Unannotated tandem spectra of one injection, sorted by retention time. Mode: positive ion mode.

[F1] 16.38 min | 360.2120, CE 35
# Strong
185.1009 212.9858
# Weak
147.9771

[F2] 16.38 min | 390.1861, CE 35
# Strong
372.1438
# Weak
148.0744 224.9415 243.0641 354.0976 381.4560

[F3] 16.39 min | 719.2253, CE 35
# Strong
346.1488 474.1620 568.5229 586.3495 603.3625 621.4035 701.3868
# Weak
259.2078 276.2335 345.4102 443.2350 457.2859 490.2495 569.4518 572.2435 604.2289 673.0359 683.1308 684.2320 700.5158 702.2641

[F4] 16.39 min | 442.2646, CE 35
# Strong
230.1277 231.0757
# Weak
213.0401

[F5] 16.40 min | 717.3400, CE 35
# Strong
376.2654 472.3209 489.1712 567.4751 568.5139 585.2510 672.7354 682.1873 699.3195 700.3162
# Weak
227.8401 240.1544 262.2031 324.0192 358.0016 390.4622 399.4075 408.2323 438.2641 456.3067 463.3025 518.5699 584.1683 608.0234 615.5952 665.4169 674.3674 676.9648

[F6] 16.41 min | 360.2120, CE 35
# Strong
184.9929 213.0059
# Weak
147.9866

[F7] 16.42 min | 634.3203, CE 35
# Strong
278.2068 357.2784 406.3372 467.4030 468.4753 485.3509 519.3443 616.2137 617.4172
# Weak
260.1812 261.0444 339.1716 370.2327 414.2795 469.2458 470.3515 487.7875 488.5162 545.3890 574.7571 585.1307 588.7757 598.3505 599.3196

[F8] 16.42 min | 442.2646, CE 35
# Strong
230.1680 231.1588
# Weak
214.0553 269.2599

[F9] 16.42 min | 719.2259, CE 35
# Strong
346.1749 474.1659 586.4249 603.2999 621.3126 684.2209 701.2563 702.3655
# Weak
328.2299 345.3039 443.3166 444.3408 457.2021 490.1351 567.3643 568.3393 572.3221 585.5347 589.5103 646.0836 700.1583

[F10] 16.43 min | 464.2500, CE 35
# Strong
447.2693
# Weak
350.3871

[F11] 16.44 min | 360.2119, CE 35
# Strong
185.0858 213.0795
# Weak
147.9933

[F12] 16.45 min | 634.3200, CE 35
# Strong
278.2498 357.1793 406.2623 467.3550 468.2957 485.4545 519.5480 617.4236
# Weak
222.2628 239.2979 260.2271 260.8890 294.3022 339.3584 356.2930 371.3246 389.2116 428.3344 470.4489 488.2855 503.4255 511.2817 518.9037 529.2111 576.5063 598.2438 599.5961 616.3549

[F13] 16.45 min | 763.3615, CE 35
# Strong
260.1180 339.3532 370.2765 389.1705 407.2708 468.5281 485.3684 486.3403 517.8917 535.3865 535.9902 599.5350 612.2997 616.3539 648.4666 665.4225 745.5706
# Weak
284.2963 312.0751 341.1476 395.4738 467.2626 505.4133 519.2018 580.4794 598.5222 699.4258 746.6218

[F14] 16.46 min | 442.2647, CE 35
# Strong
230.0932 231.0405
# Weak
213.0560 269.2591

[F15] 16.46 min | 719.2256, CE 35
# Strong
346.1757 473.4968 474.2944 568.3613 586.4617 603.4240 621.2044 701.3882
# Weak
276.1001 340.0003 357.9921 443.2934 444.3895 457.3598 489.4572 490.3011 567.3019 569.3743 572.2372 587.4312 601.5969 669.3533 683.7998 684.5586 700.3301 702.4807

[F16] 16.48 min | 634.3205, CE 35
# Strong
261.2840 278.1533 339.3040 357.2591 406.3074 467.5684 468.4193 485.3547 519.4794 616.2957
# Weak
222.0023 311.0535 370.3527 371.0016 372.2944 374.3600 423.0931 449.7588 452.4009 486.0048 488.1827 574.2385 580.6929 584.9319 590.5982 617.5843

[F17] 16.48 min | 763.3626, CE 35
# Strong
388.4683 406.3401 468.3502 485.4488 535.1284 596.4368 599.4650 614.5143 616.3795 648.2419 665.3214 745.4516
# Weak
244.9675 389.2710 407.4208 467.5125 517.2340 518.5468 536.2614 559.4496 598.3385 617.9978 630.8792 647.1461 698.5314 727.3871 728.5371 746.6265

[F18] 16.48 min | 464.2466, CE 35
# Strong
447.3400
# Weak
350.3427

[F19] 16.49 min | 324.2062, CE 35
# Strong
268.1662

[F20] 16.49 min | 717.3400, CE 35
# Strong
489.3331 567.4306 568.3098 585.4359 682.3372 699.7044
# Weak
226.0927 228.2738 340.2333 357.0136 357.6795 376.1511 398.4561 471.6802 472.4817 475.3001 540.3586 550.0840 619.3605 664.6354 668.7676 672.5135 681.1516 700.6483

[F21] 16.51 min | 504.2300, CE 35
# Strong
245.0649 260.1353 329.8482 358.1246 486.2914
# Weak
147.0106 216.9542 468.2423 469.2277 487.1126

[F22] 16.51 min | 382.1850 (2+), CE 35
# Strong
201.0971 229.0166 373.2162 406.3676 535.3206 616.3335
# Weak
148.0369 169.9670 277.9946 294.7377 312.1436 326.1171 339.9589 348.4297 349.1353 364.2045 364.9427 373.8481 389.1423 517.3761 536.3948 596.3188 598.4182 599.3189

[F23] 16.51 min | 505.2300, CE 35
# Strong
244.9937 246.0586 260.1523 261.2328 358.0509 359.1835 470.3076 487.1629
# Weak
147.0187 148.0309 313.0089 331.1916 341.2468 365.2864 415.3496 458.8103 468.6624 469.2740 486.1778 488.1095

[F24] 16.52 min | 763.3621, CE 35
# Strong
388.4470 389.3086 406.9624 467.3922 485.2917 519.3987 535.3740 599.3661 614.5886 616.2899 648.3508 665.3348 745.3762 746.4224
# Weak
260.2363 405.7132 468.3751 482.3718 484.1580 485.8951 517.9824 534.6934 540.5399 596.5362 636.9478 678.6932 702.5342 730.3012

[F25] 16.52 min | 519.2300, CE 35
# Strong
225.1075 259.1646 277.1837 354.2142 372.1956 483.1775 501.1409
# Weak
197.0161 241.0459 243.0540 326.1810 400.9666 421.1840 465.2532

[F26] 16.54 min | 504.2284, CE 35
# Strong
147.0448 245.0588 260.2378 358.1797 486.2089
# Weak
217.1812 242.1186 330.1287 375.2949 467.7518 469.2859 486.8161 487.4276

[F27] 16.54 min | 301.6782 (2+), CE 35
# Strong
292.9366 471.3233
# Weak
132.0089 270.0200 278.6613 284.1765 375.2724

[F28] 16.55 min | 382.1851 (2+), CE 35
# Strong
201.1284 229.0418 364.4710 373.2528 535.3309 616.3181
# Weak
148.0371 170.0802 278.2279 294.6775 312.1706 326.1911 340.0669 349.1096 359.1558 365.5048 373.8806 389.2512 406.2744 468.3691 489.2628 519.4064 536.3815 596.4062 599.3210

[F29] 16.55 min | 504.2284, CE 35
# Strong
146.9868 245.1197 246.0420 260.2469 261.2680 358.0893 359.1605 470.3033 486.2306 487.2850
# Weak
148.0446 243.1214 314.2506 330.0529 340.0410 354.0137 365.0931 415.2059 464.3287 468.4555 488.2126

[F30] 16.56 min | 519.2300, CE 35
# Strong
225.1302 241.1579 259.1537 277.1310 354.2291 372.3437 483.1618 501.1683
# Weak
148.0470 197.0173 242.9566 278.2843 316.7410 371.6860 390.4443 401.2560 423.2431 429.0471 435.3367 442.4113 455.3836 459.3681 465.0921 500.2002 502.8723

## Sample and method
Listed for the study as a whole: food metagenome, blank sample
MS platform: LTQ-FT (Thermo Fisher Scientific)
Run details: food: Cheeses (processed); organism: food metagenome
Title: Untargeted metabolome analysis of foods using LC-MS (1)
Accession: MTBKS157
